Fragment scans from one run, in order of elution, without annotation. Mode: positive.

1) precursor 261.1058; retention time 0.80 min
[261.110,100]
[229.144,7]

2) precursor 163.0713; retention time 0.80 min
[105.035,100]
[105.012,60]
[158.046,11]

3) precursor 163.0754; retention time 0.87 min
[105.036,100]

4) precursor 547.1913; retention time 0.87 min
[337.104,100]
[338.107,24]
[233.078,18]
[339.118,5]

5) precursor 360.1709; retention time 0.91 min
[163.072,100]
[105.033,25]
[164.084,17]
[106.038,5]
[343.143,4]
[261.060,4]
[269.143,4]
[215.009,4]
[326.240,3]
[346.828,3]
[255.758,2]

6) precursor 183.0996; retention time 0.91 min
[159.972,100]
[183.096,34]
[165.079,31]
[137.076,29]
[162.007,26]
[98.971,25]
[137.099,22]
[181.076,17]
[127.130,9]

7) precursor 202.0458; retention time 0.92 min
[202.047,100]
[183.006,42]
[87.027,38]
[103.034,21]

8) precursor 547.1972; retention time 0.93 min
[337.103,100]
[233.075,19]
[338.108,18]
[337.041,5]
[339.112,4]
[337.012,3]
[373.119,3]
[399.036,2]
[340.127,2]

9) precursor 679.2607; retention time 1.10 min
[365.133,100]
[337.102,56]
[366.133,21]
[338.097,11]
[367.125,5]
[365.008,3]

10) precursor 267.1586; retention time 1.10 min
[267.160,100]
[161.098,24]
[209.125,17]
[165.170,16]
[227.093,14]
[265.194,13]
[149.091,4]

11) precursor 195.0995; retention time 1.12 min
[195.101,100]
[176.146,12]
[115.053,11]
[171.978,7]

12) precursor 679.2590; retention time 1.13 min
[365.133,100]
[337.102,57]
[366.138,38]
[338.107,11]
[367.133,6]
[366.049,2]

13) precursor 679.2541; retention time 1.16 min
[365.134,100]
[337.106,41]
[366.139,22]
[338.113,6]
[339.105,4]
[365.033,3]
[364.111,2]
[336.999,2]
[338.045,2]

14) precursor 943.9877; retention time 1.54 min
[943.986,100]
[516.510,4]
[541.178,3]
[908.981,3]
[941.026,3]
[565.957,2]
[789.999,2]
[621.891,2]
[899.281,2]
[815.005,2]
[901.961,2]
[365.282,2]
[769.987,2]
[710.010,2]
[754.063,2]
[581.678,1]
[789.818,1]

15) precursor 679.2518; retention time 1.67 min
[365.133,100]
[337.101,45]
[366.136,19]
[338.106,11]
[365.042,6]
[338.051,2]
[365.010,2]

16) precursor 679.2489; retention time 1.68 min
[365.133,100]
[337.104,65]
[366.141,29]
[338.104,10]
[337.029,6]
[365.033,3]
[365.050,2]

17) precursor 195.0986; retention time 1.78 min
[105.033,100]
[142.187,23]
[176.986,18]
[168.137,14]

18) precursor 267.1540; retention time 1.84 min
[267.155,100]
[199.089,21]
[213.969,16]
[248.065,11]
[265.228,10]
[163.035,7]

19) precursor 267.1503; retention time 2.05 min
[161.001,100]
[231.104,78]
[199.011,42]
[250.883,27]

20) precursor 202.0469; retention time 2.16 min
[159.952,100]

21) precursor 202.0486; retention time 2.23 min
[202.050,100]
[163.011,13]
[181.185,5]

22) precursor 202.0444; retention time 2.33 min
[105.026,100]
[179.014,71]
[117.061,59]

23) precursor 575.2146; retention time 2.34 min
[365.129,100]
[337.100,74]
[261.112,58]
[338.106,19]
[366.141,16]
[262.112,13]
[261.039,8]
[337.036,8]
[406.921,4]
[366.034,4]
[247.900,4]
[365.026,4]
[234.083,4]
[162.071,4]
[338.032,4]
[339.095,3]
[541.172,3]
[233.079,3]
[243.091,3]
[233.057,3]
[393.159,3]
[451.951,3]

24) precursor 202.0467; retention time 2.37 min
[202.049,100]
[133.948,26]
[87.018,20]
[165.096,18]
[107.089,16]
[183.105,15]

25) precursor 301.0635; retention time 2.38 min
[223.101,100]
[233.068,86]
[279.088,80]
[163.084,79]
[229.051,79]
[201.134,77]
[240.245,73]
[282.035,70]
[233.043,68]
[233.090,61]
[222.924,57]
[234.998,50]

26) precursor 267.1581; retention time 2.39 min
[109.105,100]
[97.106,89]
[122.996,88]
[252.147,74]
[81.068,71]
[111.042,68]
[251.195,67]
[225.111,61]
[259.110,55]
[173.131,50]
[185.117,50]

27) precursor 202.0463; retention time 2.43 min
[202.049,100]
[115.989,20]
[185.107,18]
[155.101,17]
[125.061,16]
[159.966,6]

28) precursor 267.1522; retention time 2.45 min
[267.152,100]
[216.978,23]
[231.181,18]
[233.172,14]
[209.069,13]
[197.009,11]
[248.238,11]
[265.258,9]
[195.077,9]
[121.064,8]
[265.142,7]
[211.069,6]
[245.040,4]

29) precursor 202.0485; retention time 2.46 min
[202.049,100]
[121.102,18]
[158.959,15]
[167.108,14]
[165.998,11]
[184.095,10]
[183.073,9]

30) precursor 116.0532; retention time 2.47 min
[93.035,100]
[75.028,71]

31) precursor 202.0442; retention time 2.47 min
[178.978,100]
[154.042,91]
[144.014,55]
[85.105,53]
[196.930,45]

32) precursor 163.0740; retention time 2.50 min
[163.078,100]
[105.034,35]
[104.952,15]
[106.036,14]

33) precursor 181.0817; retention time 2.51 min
[181.083,100]
[159.966,48]
[141.958,23]
[175.035,17]
[140.952,15]
[159.944,12]
[116.000,9]

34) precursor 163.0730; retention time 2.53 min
[105.035,100]
[144.109,27]

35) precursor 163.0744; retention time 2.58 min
[163.072,100]
[105.035,26]
[103.990,9]

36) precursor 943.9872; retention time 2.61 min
[944.000,100]
[233.057,10]
[465.080,9]
[365.091,8]
[424.381,8]
[365.139,8]
[803.958,8]
[940.888,8]
[901.746,8]
[677.961,7]
[168.981,7]
[790.006,6]
[454.918,6]
[257.055,6]
[432.894,5]
[875.480,5]
[409.965,5]
[610.949,5]
[509.871,4]
[313.033,4]
[790.999,4]
[524.906,4]

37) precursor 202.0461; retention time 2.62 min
[202.047,100]
[169.059,26]
[149.101,24]
[184.107,21]
[198.005,19]
[109.099,17]
[185.118,17]
[179.014,16]

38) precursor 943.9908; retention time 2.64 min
[943.993,100]
[212.994,6]
[366.126,5]
[256.807,5]
[365.137,4]
[439.872,4]
[592.168,4]
[241.031,3]
[261.103,3]
[918.943,3]
[425.040,3]
[653.176,3]
[681.101,3]
[731.935,3]
[765.108,2]
[934.968,2]
[682.949,2]
[543.001,2]
[751.045,2]
[329.243,2]
[313.976,2]
[584.954,2]

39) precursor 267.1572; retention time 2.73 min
[267.155,100]
[151.150,14]
[249.149,11]
[243.034,10]
[94.076,10]
[176.970,9]
[251.154,9]
[258.767,5]

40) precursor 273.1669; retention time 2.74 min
[273.164,100]
[244.902,7]
[257.133,6]
[211.056,2]

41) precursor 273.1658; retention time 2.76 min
[273.165,100]
[271.153,5]
[105.035,4]
[160.926,2]
[193.171,2]

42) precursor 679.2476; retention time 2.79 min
[365.134,100]
[337.099,46]
[366.141,16]
[338.109,11]
[365.035,3]
[367.132,3]

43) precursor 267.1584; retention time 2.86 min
[267.159,100]
[98.992,38]
[249.160,30]
[125.065,23]
[223.132,19]
[183.208,18]
[250.160,17]
[104.115,8]
[221.021,5]

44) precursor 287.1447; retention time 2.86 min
[287.144,100]
[215.125,13]
[214.184,10]
[253.207,9]
[189.118,8]
[285.272,8]
[285.107,7]
[271.159,6]
[215.103,6]

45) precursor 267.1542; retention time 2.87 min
[267.154,100]
[167.108,20]
[249.133,18]
[231.145,15]
[251.192,15]
[245.070,15]
[184.969,14]
[123.118,13]
[259.024,12]
[163.067,12]
[105.033,11]
[151.099,10]
[243.102,10]
[251.277,4]
[143.111,4]

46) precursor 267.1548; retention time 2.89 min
[267.155,100]
[249.142,34]
[137.092,18]
[252.182,18]
[209.038,15]
[245.021,14]
[226.052,14]
[169.161,13]
[175.109,13]
[263.064,12]
[118.092,11]
[261.096,9]
[251.178,4]
[115.937,4]

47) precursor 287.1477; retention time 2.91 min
[169.130,100]
[230.977,76]
[269.172,59]
[268.107,41]
[202.187,35]
[129.019,27]
[207.851,27]

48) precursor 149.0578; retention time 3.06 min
[149.057,100]
[105.030,15]
[145.011,5]
[90.977,3]

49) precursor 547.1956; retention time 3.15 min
[337.104,100]
[338.106,16]
[233.072,13]
[339.114,5]
[234.070,3]
[337.024,3]

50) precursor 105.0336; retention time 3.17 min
[105.037,100]
[105.015,21]

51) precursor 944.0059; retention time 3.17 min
[943.996,100]
[314.175,11]
[376.937,10]
[475.068,9]
[349.187,9]
[365.112,9]
[467.983,8]
[324.991,7]
[337.100,7]
[200.893,7]
[413.256,7]
[371.206,7]
[901.999,7]
[689.371,6]
[615.205,6]
[693.234,6]
[677.994,6]
[744.973,5]
[924.398,5]
[482.786,5]
[659.079,5]
[758.147,5]

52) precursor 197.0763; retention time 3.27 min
[197.078,100]
[157.993,18]
[174.968,16]
[91.057,14]
[105.038,14]
[133.100,13]
[106.035,7]

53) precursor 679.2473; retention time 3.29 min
[365.134,100]
[337.104,51]
[366.138,26]
[338.097,8]
[367.144,4]

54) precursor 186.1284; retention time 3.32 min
[163.116,100]
[186.126,46]
[181.120,34]
[163.092,29]
[163.929,23]
[127.092,18]
[167.110,14]

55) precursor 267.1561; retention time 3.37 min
[267.154,100]
[129.063,22]
[93.069,18]
[207.043,12]
[240.913,11]
[242.864,8]
[261.062,8]
[95.085,7]
[122.051,5]

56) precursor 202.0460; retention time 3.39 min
[202.049,100]
[183.106,27]
[165.163,25]
[178.996,15]
[143.108,14]
[167.102,12]

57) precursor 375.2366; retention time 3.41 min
[375.231,100]
[273.048,8]
[291.851,7]
[313.199,6]
[373.242,5]
[319.143,3]
[283.072,3]
[373.332,3]
[328.241,2]
[357.250,2]
[251.130,2]
[333.123,1]

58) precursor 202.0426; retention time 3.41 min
[202.044,100]
[128.928,13]
[171.100,11]
[185.063,10]

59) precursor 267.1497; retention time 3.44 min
[251.192,100]
[197.013,98]
[265.094,98]
[209.046,86]
[249.148,74]
[200.035,69]
[265.127,57]

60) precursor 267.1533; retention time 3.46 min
[267.157,100]
[249.128,19]
[207.126,14]
[249.162,9]
[163.808,5]

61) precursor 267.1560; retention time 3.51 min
[219.048,100]
[245.965,91]
[249.068,88]
[93.071,80]
[229.055,62]
[109.117,32]

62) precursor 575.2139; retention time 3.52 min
[365.134,100]
[337.097,68]
[261.104,24]
[366.142,22]
[233.075,21]
[365.067,12]
[336.993,10]
[338.089,10]
[366.077,7]
[234.082,6]
[311.122,5]
[243.096,5]
[262.117,5]
[419.133,5]
[233.011,5]
[337.178,4]
[247.222,4]
[381.200,4]
[504.866,4]
[393.685,4]
[259.074,3]
[319.098,3]

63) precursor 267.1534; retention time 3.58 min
[267.156,100]
[189.042,17]
[243.019,17]
[129.081,16]
[249.130,15]
[93.072,15]
[209.092,14]
[243.101,12]
[265.190,11]
[251.092,10]
[231.093,7]
[265.088,3]

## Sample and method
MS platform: maXis
Sample: method: reverse phase C18, positive ESI, maXis II; run type: blank
Title: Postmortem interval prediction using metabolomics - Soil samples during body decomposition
